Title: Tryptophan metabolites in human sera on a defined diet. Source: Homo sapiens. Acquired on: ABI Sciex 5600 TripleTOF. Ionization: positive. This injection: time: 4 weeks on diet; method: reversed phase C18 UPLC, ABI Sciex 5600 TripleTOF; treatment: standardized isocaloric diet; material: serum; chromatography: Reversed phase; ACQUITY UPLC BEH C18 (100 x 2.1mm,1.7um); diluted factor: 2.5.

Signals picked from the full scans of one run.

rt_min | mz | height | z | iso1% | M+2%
13.38 | 296.329 | 1.2e3 | 1 | 26 | -
13.42 | 357.322 | 1.5e4 | 1 | 37 | -
13.42 | 439.321 | 4.5e3 | - | - | -
13.42 | 398.263 | 4.2e3 | 1 | 23 | -
13.42 | 454.340 | 2.4e3 | 2 | 39 | -
13.42 | 417.336 | 2.1e3 | - | - | -
13.42 | 275.192 | 2.0e3 | - | - | -
13.42 | 399.319 | 1.7e3 | - | - | -
13.42 | 313.275 | 1.6e3 | - | - | -
13.42 | 375.335 | 1.6e3 | - | - | -
13.42 | 253.208 | 1.3e3 | - | - | -
13.42 | 443.347 | 9.5e2 | - | - | -
13.42 | 473.878 | 9.3e2 | - | - | -
13.42 | 480.370 | 8.0e2 | - | - | -
13.46 | 428.425 | 8.4e3 | 1 | 35 | 11
13.46 | 382.317 | 3.2e3 | - | - | -
13.46 | 431.351 | 3.2e3 | 1 | 34 | -
13.46 | 316.261 | 2.9e3 | 1 | 27 | -
13.46 | 294.276 | 2.5e3 | 1 | 33 | -
13.46 | 292.258 | 2.5e3 | 1 | 21 | -
13.46 | 432.324 | 2.4e3 | 2 | 46 | -
13.46 | 270.273 | 2.3e3 | - | - | -
13.46 | 331.301 | 2.2e3 | 1 | 25 | -
13.46 | 334.274 | 1.3e3 | - | - | -
13.46 | 429.844 | 1.0e3 | - | - | -
13.46 | 451.863 | 9.0e2 | - | - | -
13.49 | 410.308 | 2.0e3 | 2 | 47 | -
13.53 | 452.332 | 1.6e3 | - | - | -
13.53 | 388.291 | 1.5e3 | 2 | 43 | -
13.53 | 366.275 | 1.1e3 | - | - | -
13.53 | 271.236 | 1.0e3 | - | - | -
13.57 | 494.385 | 8.5e4 | 1 | 28 | -
13.57 | 485.371 | 4.5e4 | - | - | -
13.57 | 320.293 | 1.7e4 | 1 | 24 | 3
13.57 | 281.298 | 6.2e3 | - | - | -
13.57 | 307.299 | 6.0e3 | 1 | 24 | 6
13.57 | 263.266 | 4.1e3 | 1 | 21 | -
13.57 | 487.376 | 3.2e3 | - | - | -
13.57 | 437.267 | 2.8e3 | - | - | -
13.57 | 245.254 | 1.7e3 | 1 | 24 | -
13.57 | 445.393 | 1.4e3 | - | - | -
13.57 | 229.168 | 1.2e3 | - | - | -
13.61 | 411.320 | 2.7e3 | 1 | 22 | -
13.61 | 369.223 | 2.0e3 | - | - | -
13.61 | 353.272 | 1.3e3 | - | - | -
13.65 | 478.353 | 1.4e4 | 1 | 28 | -
13.65 | 413.317 | 5.2e3 | 1 | 24 | 11
13.65 | 336.291 | 2.8e3 | - | - | -
13.65 | 414.320 | 1.5e3 | 1 | 37 | -
13.65 | 480.367 | 9.7e2 | - | - | -
13.69 | 472.372 | 1.2e3 | 2 | 44 | -
13.69 | 483.868 | 1.0e3 | 2 | 60 | -
13.72 | 482.384 | 6.8e4 | - | - | -
13.72 | 318.277 | 1.2e4 | 1 | 22 | -
13.72 | 461.348 | 2.5e3 | 2 | 51 | -
13.72 | 480.886 | 1.3e3 | 1 | 20 | -
13.72 | 228.220 | 1.3e3 | 1 | 17 | -
13.72 | 453.338 | 1.2e3 | - | - | -
13.72 | 458.869 | 1.1e3 | 2 | 74 | -
13.72 | 450.354 | 1.0e3 | 2 | 47 | -
13.72 | 408.359 | 1.0e3 | - | - | -
13.76 | 280.295 | 3.6e4 | - | - | -
13.76 | 439.332 | 3.0e3 | 2 | 47 | -
13.76 | 257.255 | 1.5e3 | - | - | -
13.76 | 436.853 | 1.2e3 | 2 | 50 | -
13.76 | 428.339 | 9.9e2 | - | - | -
13.76 | 67.033 | 8.7e2 | - | - | -
13.80 | 478.353 | 5.7e4 | 1 | 25 | -
13.80 | 499.389 | 1.6e3 | - | - | -
13.84 | 279.679 | 1.8e3 | - | - | -
13.84 | 288.667 | 8.7e2 | - | - | -
13.88 | 336.290 | 4.7e3 | 1 | 22 | -
13.88 | 489.401 | 2.1e3 | - | - | -
13.88 | 324.253 | 1.7e3 | - | - | -
13.88 | 417.315 | 1.4e3 | - | - | -
13.88 | 451.321 | 1.1e3 | - | - | -
13.92 | 369.396 | 4.2e4 | 1 | 32 | -
13.92 | 395.299 | 1.5e3 | 2 | 31 | -
13.92 | 414.319 | 1.5e3 | 1 | 30 | -
13.92 | 373.283 | 9.2e2 | - | - | -
13.95 | 496.400 | 2.0e5 | - | - | -
13.95 | 497.405 | 1.2e5 | - | - | -
13.95 | 454.349 | 5.3e3 | 1 | 24 | -
13.95 | 478.388 | 2.8e3 | - | - | -
13.95 | 277.248 | 9.0e2 | - | - | -
13.99 | 296.292 | 1.7e4 | 1 | 20 | -
13.99 | 318.277 | 1.3e4 | 1 | 21 | -
13.99 | 490.374 | 3.5e3 | 2 | 48 | -
13.99 | 56.053 | 2.0e3 | - | - | -
13.99 | 487.896 | 1.7e3 | 2 | 53 | -
13.99 | 279.263 | 1.6e3 | 1 | 16 | -
14.03 | 367.289 | 5.5e3 | - | - | -
14.03 | 468.357 | 3.5e3 | 2 | 55 | -
14.03 | 432.372 | 3.4e3 | - | - | -
14.03 | 235.194 | 2.3e3 | 1 | 23 | -
14.03 | 278.279 | 1.9e3 | - | - | -
14.03 | 465.880 | 1.5e3 | 2 | 52 | -
14.03 | 457.363 | 1.4e3 | 2 | 46 | -
14.07 | 451.286 | 5.1e3 | 1 | 36 | -
14.07 | 429.301 | 3.3e3 | - | - | -
14.07 | 446.339 | 3.0e3 | 2 | 38 | -
14.07 | 257.203 | 8.8e2 | - | - | -
14.07 | 443.860 | 8.7e2 | 2 | 52 | -
14.07 | 435.347 | 8.1e2 | 2 | 50 | -
14.15 | 498.400 | 6.5e4 | - | - | -
14.15 | 499.410 | 8.9e3 | - | - | -
14.15 | 454.349 | 6.4e3 | 1 | 24 | -
14.15 | 494.830 | 4.8e3 | - | - | -
14.15 | 478.389 | 2.4e3 | - | - | -
14.15 | 267.677 | 1.3e3 | - | - | -
14.18 | 496.401 | 1.7e5 | - | - | -
14.18 | 497.404 | 1.3e5 | - | - | -
14.22 | 476.356 | 3.2e3 | - | - | -
14.22 | 365.179 | 1.6e3 | 1 | 24 | -
14.22 | 432.322 | 1.6e3 | - | - | -
14.22 | 276.263 | 8.2e2 | - | - | -
14.26 | 465.303 | 1.0e4 | - | - | -
14.26 | 443.318 | 4.1e3 | - | - | -
14.26 | 401.336 | 2.6e3 | 1 | 29 | -
14.26 | 371.403 | 2.5e3 | - | - | -
14.26 | 424.324 | 1.9e3 | 1 | 17 | -
14.26 | 460.350 | 1.4e3 | - | - | -
14.26 | 313.271 | 9.7e2 | - | - | -
14.30 | 320.293 | 1.2e4 | 1 | 23 | -
14.30 | 298.308 | 7.3e3 | 1 | 23 | -
14.30 | 280.295 | 5.8e3 | - | - | -
14.30 | 413.317 | 4.3e3 | - | - | -
14.30 | 350.271 | 1.5e3 | - | - | -
14.30 | 402.308 | 1.3e3 | - | - | -
14.30 | 318.277 | 1.1e3 | - | - | -
14.34 | 335.165 | 1.8e4 | 1 | 24 | -
14.34 | 313.180 | 3.8e3 | - | - | -
14.34 | 205.108 | 3.2e3 | 1 | 16 | -
14.34 | 497.883 | 1.6e3 | - | - | -
14.34 | 149.037 | 1.4e3 | - | - | -
14.34 | 494.904 | 9.7e2 | 2 | 64 | -
14.34 | 303.267 | 9.5e2 | - | - | -
14.34 | 91.061 | 9.0e2 | - | - | -
14.34 | 477.376 | 8.4e2 | - | - | -
14.38 | 219.197 | 1.2e3 | 1 | 23 | -
14.38 | 486.389 | 1.1e3 | 2 | 49 | -
14.41 | 480.371 | 4.1e4 | 1 | 19 | -
14.41 | 438.352 | 3.0e3 | - | - | -
14.41 | 280.687 | 1.6e3 | 2 | 47 | -
14.45 | 284.327 | 6.8e4 | 1 | 19 | 2
14.45 | 298.308 | 1.1e4 | 1 | 20 | -
14.49 | 482.420 | 2.0e4 | - | - | -
14.49 | 475.367 | 2.0e3 | 2 | 46 | -
14.49 | 393.271 | 1.2e3 | - | - | -
14.49 | 447.403 | 1.1e3 | - | - | -
14.49 | 472.889 | 8.7e2 | 2 | 74 | -
14.53 | 320.293 | 1.3e4 | 1 | 20 | -
14.53 | 280.295 | 8.3e3 | - | - | -
14.53 | 301.176 | 5.3e3 | 1 | 17 | -
14.53 | 308.330 | 4.1e3 | 1 | 20 | -
14.53 | 445.350 | 3.1e3 | - | - | -
14.53 | 348.329 | 2.5e3 | 1 | 27 | -
14.53 | 449.345 | 1.8e3 | 1 | 37 | -
14.53 | 263.266 | 1.3e3 | 1 | 24 | -
14.53 | 339.339 | 9.5e2 | 1 | 31 | -
14.57 | 453.350 | 1.3e3 | 2 | 69 | -
14.61 | 413.317 | 6.2e3 | 1 | 29 | 6
14.64 | 479.321 | 8.0e3 | - | - | -
14.64 | 465.339 | 4.4e3 | 1 | 30 | -
14.64 | 425.341 | 3.9e3 | 1 | 28 | 6
14.64 | 457.336 | 3.2e3 | - | - | -
14.64 | 257.276 | 2.7e3 | 1 | 18 | -
14.64 | 407.329 | 2.1e3 | 1 | 29 | -
14.64 | 395.268 | 1.5e3 | 1 | 17 | 41
14.64 | 389.314 | 1.4e3 | - | - | -
14.64 | 364.325 | 1.1e3 | - | - | -
14.68 | 228.220 | 2.1e3 | - | - | -
14.68 | 226.205 | 1.8e3 | - | - | -
14.68 | 250.206 | 9.4e2 | - | - | -
14.72 | 214.203 | 8.8e3 | - | - | -
14.72 | 212.187 | 7.0e3 | - | - | -
14.72 | 236.189 | 4.6e3 | - | - | -
14.72 | 197.174 | 3.3e3 | - | - | -
14.72 | 252.185 | 3.3e3 | - | - | -
14.72 | 195.158 | 3.0e3 | - | - | -
14.72 | 350.272 | 2.9e3 | - | - | -
14.72 | 464.371 | 2.3e3 | - | - | -
14.72 | 179.161 | 1.5e3 | - | - | -
14.72 | 312.289 | 1.4e3 | - | - | -
14.72 | 149.146 | 1.2e3 | - | - | -
14.72 | 161.148 | 9.4e2 | - | - | -
14.72 | 431.333 | 8.8e2 | 2 | 46 | -
14.76 | 200.185 | 4.7e3 | - | - | -
14.76 | 256.256 | 2.4e3 | - | - | -
14.76 | 183.156 | 2.0e3 | - | - | -
14.76 | 222.171 | 1.9e3 | - | - | -
14.76 | 272.252 | 9.7e2 | - | - | -
14.76 | 135.129 | 9.0e2 | - | - | -
14.80 | 479.321 | 1.3e4 | 1 | 29 | -
14.80 | 458.340 | 2.0e3 | - | - | -
14.80 | 474.365 | 1.7e3 | - | - | -
14.84 | 242.238 | 1.9e3 | - | - | -
14.84 | 324.328 | 1.5e3 | - | - | -
14.84 | 346.311 | 1.0e3 | - | - | -
14.84 | 240.223 | 9.3e2 | - | - | -
14.84 | 258.235 | 8.9e2 | - | - | -
14.87 | 228.257 | 1.2e4 | - | - | -
14.91 | 214.202 | 5.1e4 | 1 | 12 | -
14.91 | 230.200 | 2.3e4 | - | - | -
14.91 | 212.187 | 1.4e4 | - | - | -
14.91 | 197.174 | 1.2e4 | - | - | -
14.91 | 207.181 | 1.2e4 | - | - | -
14.91 | 236.188 | 1.0e4 | 1 | 14 | -
14.91 | 177.145 | 3.6e3 | - | - | -
14.91 | 161.148 | 2.8e3 | - | - | -
14.91 | 159.132 | 1.6e3 | - | - | -
14.91 | 95.093 | 1.1e3 | - | - | -
14.95 | 451.220 | 9.2e3 | 1 | 25 | -
14.95 | 473.205 | 3.3e3 | 1 | 21 | -
14.95 | 395.149 | 1.3e3 | - | - | -
14.99 | 352.287 | 6.2e4 | 1 | 20 | 3
14.99 | 172.150 | 1.8e4 | - | - | -
14.99 | 170.135 | 1.6e4 | - | - | -
14.99 | 155.122 | 1.2e4 | - | - | -
14.99 | 194.135 | 1.1e4 | 1 | 11 | -
14.99 | 153.106 | 1.1e4 | - | - | -
14.99 | 306.276 | 8.2e3 | 1 | 18 | -
14.99 | 165.129 | 7.5e3 | - | - | -
14.99 | 135.093 | 6.9e3 | - | - | -
14.99 | 109.110 | 6.4e3 | - | - | -
14.99 | 350.271 | 5.2e3 | - | - | -
14.99 | 312.289 | 4.7e3 | 1 | 22 | -
14.99 | 216.182 | 4.0e3 | - | - | -
14.99 | 210.132 | 3.7e3 | - | - | -
14.99 | 152.121 | 3.2e3 | - | - | -
14.99 | 183.156 | 3.1e3 | - | - | -
14.99 | 125.107 | 2.8e3 | - | - | -
14.99 | 375.366 | 2.2e3 | 1 | 26 | 7
14.99 | 222.170 | 1.8e3 | - | - | -
14.99 | 67.058 | 1.1e3 | - | - | -
14.99 | 93.077 | 1.0e3 | - | - | -
14.99 | 368.262 | 1.0e3 | - | - | -
14.99 | 294.276 | 8.8e2 | - | - | -
15.03 | 324.326 | 1.0e3 | - | - | -
15.07 | 401.338 | 2.3e3 | 1 | 27 | -
15.07 | 482.376 | 1.4e3 | 2 | 38 | -
15.10 | 186.168 | 2.7e3 | - | - | -
15.18 | 493.338 | 1.2e4 | 1 | 36 | -
15.18 | 471.354 | 6.8e3 | - | - | -
15.18 | 410.813 | 1.7e3 | 2 | 56 | -
15.18 | 478.388 | 1.7e3 | - | - | -
15.22 | 172.150 | 1.5e4 | - | - | -
15.22 | 155.122 | 1.1e4 | - | - | -
15.22 | 109.110 | 6.4e3 | - | - | -
15.22 | 171.119 | 3.6e3 | - | - | -
15.22 | 278.279 | 2.8e3 | - | - | -
15.22 | 153.106 | 2.4e3 | - | - | -
15.22 | 125.107 | 2.3e3 | - | - | -
15.26 | 352.288 | 3.6e4 | 1 | 22 | -
15.26 | 254.276 | 2.0e4 | 1 | 18 | 3
15.26 | 194.135 | 1.1e4 | 1 | 12 | -
15.26 | 306.276 | 8.4e3 | 1 | 21 | -
15.26 | 165.129 | 8.4e3 | - | - | -
15.26 | 210.132 | 2.9e3 | - | - | -
15.26 | 312.290 | 2.3e3 | - | - | -
15.26 | 375.366 | 2.0e3 | 1 | 25 | -
15.26 | 441.337 | 1.7e3 | 1 | 25 | 9
15.26 | 368.263 | 1.0e3 | - | - | -
15.33 | 310.347 | 1.1e4 | 1 | 22 | 3
15.33 | 409.306 | 2.3e3 | 1 | 21 | -
15.33 | 333.318 | 1.9e3 | 1 | 24 | -
15.33 | 447.402 | 1.0e3 | - | - | -
15.37 | 315.212 | 2.6e3 | 1 | 23 | -
15.37 | 315.293 | 1.4e3 | 2 | 38 | -
15.41 | 482.384 | 2.5e4 | 1 | 27 | 5
15.41 | 309.241 | 1.3e3 | 1 | 19 | -
15.45 | 281.695 | 2.3e3 | 2 | 34 | -
15.56 | 421.307 | 2.6e3 | 1 | 26 | -
15.56 | 399.321 | 1.6e3 | 1 | 19 | -
15.56 | 385.339 | 1.2e3 | 1 | 24 | -
15.60 | 473.403 | 2.4e3 | - | - | -
15.60 | 429.371 | 2.2e3 | 1 | 27 | -
15.60 | 427.357 | 8.5e2 | 1 | 33 | -
15.64 | 380.255 | 1.1e3 | - | - | -
15.68 | 283.296 | 2.6e4 | 1 | 23 | 3
15.68 | 265.283 | 2.0e4 | 1 | 21 | 2
15.68 | 247.270 | 4.2e3 | 1 | 20 | 2
15.68 | 199.191 | 1.2e3 | - | - | -
15.68 | 213.208 | 1.2e3 | - | - | -
15.68 | 227.225 | 9.6e2 | - | - | -
15.68 | 185.173 | 9.0e2 | 1 | 19 | -
15.72 | 451.220 | 1.2e4 | 1 | 23 | -
15.72 | 473.205 | 5.2e3 | 1 | 21 | -
15.72 | 242.275 | 4.7e3 | - | - | -
15.72 | 348.328 | 2.9e3 | 1 | 38 | -
15.72 | 326.344 | 2.2e3 | 1 | 22 | -
15.72 | 495.190 | 1.5e3 | - | - | -
15.79 | 485.371 | 7.7e3 | 1 | 28 | -
15.79 | 469.447 | 3.3e3 | 1 | 35 | 6
15.79 | 491.432 | 2.1e3 | 1 | 31 | 9
15.79 | 336.366 | 8.7e2 | 1 | 32 | -
15.83 | 449.204 | 5.5e3 | 1 | 16 | -
15.83 | 471.189 | 1.2e3 | - | - | -
15.83 | 308.331 | 1.1e3 | - | - | -
15.87 | 427.359 | 8.7e2 | - | - | -
15.95 | 466.387 | 5.7e3 | - | - | -
15.95 | 409.429 | 9.6e2 | - | - | -
16.02 | 280.295 | 9.3e4 | 1 | 28 | 3
16.06 | 263.267 | 1.3e4 | 1 | 17 | -
16.06 | 302.281 | 3.6e3 | 1 | 20 | 3
16.06 | 245.254 | 3.3e3 | 1 | 18 | -
16.14 | 310.347 | 1.6e3 | 1 | 28 | -
16.22 | 268.294 | 4.5e3 | 1 | 20 | -
16.22 | 255.226 | 2.5e3 | 2 | 38 | -
16.25 | 380.323 | 4.7e3 | 1 | 29 | -
16.25 | 228.221 | 1.1e3 | 1 | 23 | -
16.25 | 226.205 | 9.3e2 | - | - | -
16.25 | 250.206 | 8.6e2 | 1 | 18 | -
16.45 | 355.328 | 5.6e3 | - | - | -
16.45 | 336.319 | 4.8e3 | 2 | 43 | -
16.45 | 337.316 | 2.9e3 | - | - | -
16.45 | 377.312 | 2.5e3 | - | - | -
16.45 | 283.296 | 2.3e3 | 1 | 22 | 4
16.45 | 265.282 | 1.8e3 | 1 | 20 | -
16.45 | 499.389 | 1.5e3 | - | - | -
16.45 | 435.449 | 9.8e2 | - | - | -
16.48 | 380.324 | 1.4e4 | 1 | 23 | 3
16.48 | 200.186 | 2.6e3 | - | - | -
16.48 | 198.170 | 1.8e3 | - | - | -
16.48 | 222.171 | 1.7e3 | - | - | -
16.48 | 334.313 | 1.5e3 | 1 | 19 | -
16.48 | 122.107 | 1.4e3 | - | - | -
16.48 | 183.157 | 1.1e3 | - | - | -
16.48 | 403.402 | 8.0e2 | - | - | -
16.52 | 268.294 | 9.1e2 | 1 | 22 | -
16.52 | 435.325 | 8.8e2 | 1 | 27 | -
16.60 | 228.221 | 3.2e3 | 1 | 19 | -
16.60 | 244.218 | 1.7e3 | - | - | -
16.60 | 226.205 | 1.2e3 | - | - | -
16.60 | 250.206 | 1.0e3 | - | - | -
16.64 | 279.264 | 1.9e4 | 1 | 24 | -
16.64 | 487.421 | 1.9e3 | 1 | 31 | 29
16.64 | 338.382 | 1.9e3 | - | - | -
16.64 | 443.389 | 1.8e3 | 1 | 27 | -
16.64 | 261.251 | 1.1e3 | 1 | 22 | -
16.64 | 399.357 | 9.9e2 | - | - | -
16.68 | 437.342 | 4.1e3 | - | - | -
16.68 | 328.302 | 2.5e3 | 2 | 41 | -
16.68 | 397.344 | 1.3e3 | - | - | -
16.68 | 257.204 | 8.5e2 | - | - | -
16.71 | 357.342 | 1.3e3 | 1 | 17 | -
16.71 | 184.093 | 8.2e2 | 1 | 23 | -
16.71 | 370.857 | 8.1e2 | 2 | 74 | -
16.79 | 465.412 | 1.4e3 | - | - | -
16.79 | 407.401 | 1.0e3 | - | - | -
16.79 | 370.357 | 8.8e2 | - | - | -
16.87 | 256.291 | 2.7e5 | 1 | 26 | 3
16.87 | 380.323 | 6.2e3 | 1 | 23 | -
16.87 | 255.486 | 3.0e3 | - | - | -
16.87 | 193.164 | 1.8e3 | - | - | -
16.87 | 278.278 | 1.4e3 | - | - | -
16.91 | 200.185 | 3.3e3 | - | - | -
16.91 | 183.157 | 1.9e3 | - | - | -
16.91 | 222.171 | 1.7e3 | - | - | -
16.94 | 356.337 | 7.3e3 | 2 | 50 | -
16.94 | 229.242 | 8.0e2 | - | - | -
17.06 | 399.373 | 3.3e3 | - | - | -
17.10 | 261.178 | 2.1e3 | 1 | 15 | -
17.10 | 350.337 | 1.1e3 | - | - | -
17.14 | 413.317 | 3.6e4 | 1 | 29 | 6
17.14 | 391.332 | 2.0e4 | 1 | 29 | -
17.14 | 279.191 | 3.0e3 | 1 | 16 | -
17.14 | 149.038 | 2.5e3 | 1 | 10 | -
17.14 | 352.259 | 1.3e3 | - | - | -
17.14 | 436.395 | 1.3e3 | 1 | 31 | -
17.14 | 113.142 | 1.0e3 | 1 | 10 | -
17.14 | 354.256 | 8.6e2 | - | - | -
17.14 | 280.295 | 8.0e2 | - | - | -
17.25 | 398.811 | 2.0e3 | - | - | -
17.29 | 299.174 | 8.4e2 | 1 | 28 | -
17.44 | 283.174 | 2.1e4 | - | - | -
17.44 | 283.017 | 4.8e3 | - | - | -
17.44 | 283.795 | 1.4e3 | - | - | -
17.48 | 282.311 | 4.2e5 | 1 | 30 | 4
17.48 | 265.282 | 1.5e4 | 1 | 23 | -
17.48 | 281.423 | 5.0e3 | - | - | -
17.48 | 304.297 | 4.9e3 | 1 | 26 | -
17.48 | 247.269 | 4.9e3 | 1 | 26 | -
17.48 | 329.286 | 2.3e3 | - | - | -
17.52 | 330.290 | 9.9e2 | - | - | -
17.56 | 269.257 | 6.8e3 | 1 | 21 | -
17.56 | 237.247 | 2.3e3 | - | - | -
17.56 | 255.261 | 2.1e3 | - | - | -
17.75 | 313.310 | 9.5e2 | - | - | -
17.83 | 282.311 | 1.4e5 | - | - | -
17.90 | 265.283 | 4.8e3 | 1 | 26 | -
17.90 | 247.269 | 1.8e3 | 1 | 16 | -
17.90 | 304.296 | 1.7e3 | - | - | -
17.90 | 281.422 | 1.5e3 | - | - | -
17.94 | 283.314 | 5.4e4 | 1 | 9 | -
18.02 | 305.283 | 7.7e3 | 1 | 25 | -
18.02 | 358.688 | 1.2e3 | 2 | 55 | -
18.02 | 287.270 | 1.1e3 | - | - | -
18.25 | 343.328 | 6.5e3 | 2 | 45 | -
18.25 | 308.331 | 1.1e3 | 1 | 23 | -
